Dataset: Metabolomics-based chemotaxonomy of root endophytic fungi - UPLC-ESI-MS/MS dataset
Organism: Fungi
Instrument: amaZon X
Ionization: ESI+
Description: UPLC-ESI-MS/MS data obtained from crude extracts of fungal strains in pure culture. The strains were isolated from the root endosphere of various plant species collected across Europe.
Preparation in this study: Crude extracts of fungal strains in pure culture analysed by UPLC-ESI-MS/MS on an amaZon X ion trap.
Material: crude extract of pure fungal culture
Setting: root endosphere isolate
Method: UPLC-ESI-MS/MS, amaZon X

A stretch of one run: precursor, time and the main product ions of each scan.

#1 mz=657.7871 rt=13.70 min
[265.260, 5],[282.254, 7],[300.234, 14],[312.255, 3],[313.167, 5],[328.283, 3],[339.222, 6],[357.262, 4],[358.272, 5],[381.310, 25],[382.253, 9],[399.318, 7],[415.141, 4],[585.515, 4],[603.496, 9],[604.590, 6],[621.538, 21],[622.545, 8],[639.525, 100],[640.489, 25],[640.676, 6],[641.357, 4]

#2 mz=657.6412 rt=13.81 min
[265.227, 9],[282.265, 7],[300.229, 20],[301.206, 7],[339.304, 6],[358.279, 5],[380.312, 10],[381.317, 42],[382.279, 7],[398.351, 39],[399.337, 87],[400.311, 13],[599.350, 7],[603.548, 14],[619.667, 7],[621.502, 28],[622.505, 8],[637.520, 28],[637.866, 8],[638.446, 15],[639.502, 100],[640.467, 39]

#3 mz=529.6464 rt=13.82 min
[222.991, 44],[231.084, 51],[282.336, 32],[315.210, 100],[344.116, 48],[349.095, 37],[372.396, 32],[383.370, 32],[399.285, 74],[404.241, 56],[414.334, 33],[430.272, 36],[466.178, 48],[473.241, 33],[482.365, 43],[483.120, 58],[486.306, 33],[510.307, 39],[511.298, 32],[512.134, 41],[512.458, 41],[513.206, 59]

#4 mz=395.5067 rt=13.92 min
[199.132, 7],[241.135, 11],[243.199, 6],[251.143, 36],[253.186, 8],[265.178, 6],[269.181, 32],[270.160, 8],[271.191, 11],[283.164, 9],[293.174, 41],[294.230, 6],[297.200, 11],[307.246, 20],[308.169, 5],[311.201, 100],[312.210, 13],[325.220, 20],[326.214, 6],[335.289, 10],[377.286, 76],[378.297, 21]

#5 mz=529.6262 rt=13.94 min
[251.148, 24],[263.127, 24],[271.253, 25],[287.070, 18],[346.177, 24],[360.032, 23],[384.250, 19],[399.178, 17],[411.296, 22],[455.254, 19],[456.086, 23],[468.086, 17],[483.226, 45],[484.233, 28],[485.242, 100],[487.271, 31],[492.400, 24],[493.150, 18],[510.312, 24],[511.305, 41],[512.180, 30],[513.298, 42]

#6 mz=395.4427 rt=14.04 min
[197.077, 4],[215.045, 6],[229.123, 5],[237.141, 6],[241.093, 7],[251.181, 21],[253.175, 20],[254.153, 10],[265.261, 5],[269.171, 35],[270.176, 6],[283.209, 6],[293.158, 28],[294.226, 7],[307.200, 17],[311.189, 95],[325.171, 15],[337.232, 5],[353.059, 6],[376.357, 20],[377.294, 100],[378.330, 14]

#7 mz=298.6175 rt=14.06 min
[137.084, 12],[141.928, 19],[153.165, 52],[158.147, 33],[169.960, 11],[197.928, 12],[199.181, 18],[213.139, 39],[215.176, 13],[242.068, 34],[243.147, 38],[254.208, 18],[255.241, 26],[261.284, 30],[268.240, 21],[270.271, 19],[279.157, 100],[281.109, 35]

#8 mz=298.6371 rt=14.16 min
[109.083, 10],[113.113, 13],[130.990, 42],[169.146, 25],[179.147, 83],[184.986, 5],[186.147, 93],[187.021, 9],[206.234, 9],[208.992, 100],[225.989, 39],[233.240, 24],[240.021, 28],[253.835, 99],[256.084, 35],[270.986, 10],[279.021, 13],[280.084, 33]

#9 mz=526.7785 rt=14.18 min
[263.215, 4],[270.263, 100],[282.239, 12],[283.254, 7],[300.238, 20],[327.133, 16],[399.168, 4],[411.387, 8],[413.393, 4],[426.280, 19],[427.303, 6],[451.237, 5],[482.283, 5],[484.046, 8],[490.324, 4],[494.386, 7],[504.096, 4],[507.345, 8],[508.563, 14],[509.335, 38],[509.848, 6],[510.330, 10]

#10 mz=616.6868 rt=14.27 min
[282.284, 18],[283.227, 4],[300.278, 24],[302.303, 2],[309.357, 5],[318.192, 2],[319.319, 3],[331.215, 4],[335.150, 4],[337.357, 3],[342.319, 3],[356.342, 5],[360.317, 100],[361.309, 20],[362.289, 3],[415.214, 3],[561.448, 3],[580.356, 2],[597.325, 2],[598.536, 15],[599.297, 2],[599.606, 4]

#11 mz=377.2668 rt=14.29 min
[110.095, 16],[171.106, 15],[183.085, 17],[185.092, 15],[195.092, 15],[197.142, 21],[199.133, 16],[223.200, 19],[237.142, 15],[249.125, 44],[251.118, 63],[253.191, 35],[265.254, 15],[279.220, 31],[283.203, 28],[291.175, 15],[293.186, 100],[294.179, 16],[295.160, 15],[297.183, 28],[305.209, 21],[307.175, 33]

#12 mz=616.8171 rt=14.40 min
[232.104, 8],[282.255, 15],[300.320, 24],[309.367, 48],[334.126, 7],[335.149, 10],[356.300, 15],[360.307, 100],[361.296, 20],[399.350, 8],[415.317, 9],[416.260, 7],[555.299, 9],[557.466, 8],[571.275, 8],[579.290, 22],[580.527, 8],[597.431, 22],[598.427, 30],[599.342, 18],[601.224, 7],[609.241, 7]
